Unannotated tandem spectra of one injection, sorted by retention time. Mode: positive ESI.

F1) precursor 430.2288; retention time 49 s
moz 86.098 rel 20
moz 157.098 rel 24
moz 183.108 rel 16
moz 194.075 rel 12
moz 195.080 rel 12
moz 199.106 rel 12
moz 203.102 rel 100
moz 213.095 rel 14
moz 215.138 rel 12
moz 217.122 rel 14
moz 244.160 rel 14
moz 265.036 rel 15
moz 283.103 rel 15
moz 300.110 rel 12

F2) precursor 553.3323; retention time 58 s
moz 70.066 rel 11
moz 169.136 rel 9
moz 183.151 rel 15
moz 201.124 rel 11
moz 211.142 rel 26
moz 227.105 rel 16
moz 229.140 rel 22
moz 244.130 rel 100
moz 245.130 rel 14
moz 274.088 rel 8
moz 296.060 rel 10
moz 323.162 rel 8
moz 338.105 rel 9
moz 343.188 rel 10

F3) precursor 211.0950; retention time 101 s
moz 98.064 rel 7
moz 117.057 rel 19
moz 138.146 rel 8
moz 141.064 rel 11
moz 151.085 rel 7
moz 158.973 rel 6
moz 168.069 rel 100
moz 169.072 rel 33
moz 183.092 rel 22
moz 185.071 rel 8
moz 196.062 rel 73
moz 197.067 rel 34
moz 198.068 rel 7
moz 207.118 rel 9

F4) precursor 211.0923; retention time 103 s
moz 67.037 rel 6
moz 84.079 rel 6
moz 107.061 rel 6
moz 139.058 rel 5
moz 154.077 rel 10
moz 168.070 rel 79
moz 181.061 rel 7
moz 183.094 rel 21
moz 193.085 rel 5
moz 196.063 rel 25
moz 197.071 rel 38
moz 198.076 rel 5
moz 200.061 rel 5
moz 211.089 rel 100

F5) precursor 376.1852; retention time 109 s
moz 70.069 rel 12
moz 86.095 rel 13
moz 125.074 rel 18
moz 135.095 rel 14
moz 141.102 rel 11
moz 153.100 rel 40
moz 181.100 rel 40
moz 217.102 rel 21
moz 229.154 rel 43
moz 230.154 rel 14
moz 239.139 rel 55
moz 294.177 rel 26
moz 312.191 rel 100
moz 313.195 rel 21

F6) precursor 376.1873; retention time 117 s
moz 70.068 rel 27
moz 125.072 rel 26
moz 135.096 rel 15
moz 136.077 rel 100
moz 137.075 rel 16
moz 153.101 rel 21
moz 155.084 rel 14
moz 229.158 rel 21
moz 233.130 rel 90
moz 235.134 rel 14
moz 267.141 rel 14
moz 279.143 rel 18
moz 294.181 rel 14
moz 312.191 rel 49

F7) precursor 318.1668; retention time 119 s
moz 70.067 rel 16
moz 84.082 rel 14
moz 86.098 rel 12
moz 98.065 rel 12
moz 125.072 rel 12
moz 130.087 rel 18
moz 153.105 rel 15
moz 173.123 rel 15
moz 176.112 rel 11
moz 181.097 rel 13
moz 227.117 rel 100
moz 244.167 rel 41
moz 255.118 rel 13
moz 300.173 rel 88

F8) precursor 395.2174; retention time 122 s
moz 110.073 rel 53
moz 155.091 rel 85
moz 168.091 rel 15
moz 181.094 rel 20
moz 217.121 rel 72
moz 221.101 rel 15
moz 235.111 rel 15
moz 249.096 rel 50
moz 266.125 rel 100
moz 267.129 rel 19
moz 296.159 rel 24
moz 314.166 rel 16
moz 328.138 rel 19
moz 339.200 rel 17

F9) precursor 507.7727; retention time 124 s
moz 110.073 rel 11
moz 155.098 rel 9
moz 217.119 rel 100
moz 235.121 rel 10
moz 237.117 rel 16
moz 246.119 rel 13
moz 266.125 rel 32
moz 267.124 rel 10
moz 314.172 rel 35
moz 345.165 rel 17
moz 351.192 rel 10
moz 363.177 rel 29
moz 446.210 rel 10
moz 474.211 rel 26

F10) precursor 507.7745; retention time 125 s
moz 70.066 rel 17
moz 110.073 rel 22
moz 155.094 rel 15
moz 191.084 rel 14
moz 208.107 rel 14
moz 217.119 rel 100
moz 266.125 rel 19
moz 314.172 rel 47
moz 328.180 rel 11
moz 345.167 rel 18
moz 346.155 rel 23
moz 363.181 rel 22
moz 473.227 rel 11
moz 474.210 rel 26

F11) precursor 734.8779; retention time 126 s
moz 116.073 rel 12
moz 215.141 rel 58
moz 216.144 rel 13
moz 217.118 rel 39
moz 266.126 rel 15
moz 314.171 rel 100
moz 315.172 rel 21
moz 328.181 rel 15
moz 342.688 rel 13
moz 345.167 rel 20
moz 363.178 rel 16
moz 474.217 rel 18
moz 490.260 rel 15
moz 491.231 rel 20

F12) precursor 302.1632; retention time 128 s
moz 70.067 rel 93
moz 72.081 rel 27
moz 84.045 rel 16
moz 98.065 rel 24
moz 130.053 rel 15
moz 136.073 rel 100
moz 147.077 rel 47
moz 169.134 rel 79
moz 197.130 rel 57
moz 227.105 rel 37
moz 233.129 rel 67
moz 234.133 rel 16
moz 236.143 rel 17
moz 244.128 rel 60

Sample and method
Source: Pseudomonas aeruginosa
Acquired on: microTOF LC
Genotype: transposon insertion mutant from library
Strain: PA14
Extract: ethyl acetate/methanol
Project: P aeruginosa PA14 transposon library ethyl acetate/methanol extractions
